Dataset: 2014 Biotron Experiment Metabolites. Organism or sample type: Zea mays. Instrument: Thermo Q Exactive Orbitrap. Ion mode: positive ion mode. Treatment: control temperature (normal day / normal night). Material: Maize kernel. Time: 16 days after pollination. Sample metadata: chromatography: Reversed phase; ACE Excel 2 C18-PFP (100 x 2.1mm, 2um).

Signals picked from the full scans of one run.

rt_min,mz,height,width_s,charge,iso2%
1.00,203.5636,2.1e5,7,2,-
1.00,116.0575,1.1e5,5,-,-
1.00,127.0239,8.9e4,5,-,-
1.00,132.9586,1.9e5,11,-,-
1.00,364.0929,1.3e5,11,-,-
1.00,540.1440,9.8e4,3,2,-
1.01,387.0401,9.9e5,10,-,-
1.01,387.0872,5.7e5,9,-,-
1.01,367.0811,3.4e5,9,1,-
1.01,369.0293,2.7e5,11,-,-
1.01,209.0496,2.2e5,8,-,-
1.01,225.0347,2.1e5,10,-,-
1.01,739.1587,1.9e5,7,-,-
1.01,723.1863,1.7e5,6,-,-
1.01,202.0405,1.5e5,7,-,-
1.01,201.0466,1.5e5,7,-,-
1.01,482.1850,1.3e5,4,-,-
1.01,542.6438,1.2e5,7,-,-
1.01,411.0983,1.2e5,8,-,-
1.01,397.0422,1.1e5,9,-,-
1.01,106.5395,9.4e4,7,-,-
1.01,370.0828,1.2e6,9,2,-
1.01,191.0388,1.0e6,9,-,-
1.01,220.5574,9.5e5,8,-,-
1.01,427.0760,5.6e5,8,1,-
1.01,275.9927,3.8e5,10,-,-
1.01,159.0132,3.1e5,9,-,-
1.01,192.0555,2.7e5,7,-,-
1.01,199.0253,2.2e5,8,-,-
1.01,113.0195,2.0e5,11,-,-
1.01,386.0435,1.3e5,8,-,-
1.01,196.0087,1.1e5,11,-,-
1.01,221.5363,1.1e5,5,-,-
1.02,219.5383,5.8e5,8,-,-
1.02,502.1531,4.5e5,3,1,-
1.02,176.0111,4.2e5,4,-,-
1.02,443.0479,2.7e5,9,-,-
1.02,220.5386,2.2e5,7,-,-
1.02,208.0305,1.6e5,4,-,-
1.02,140.0690,1.5e5,7,-,-
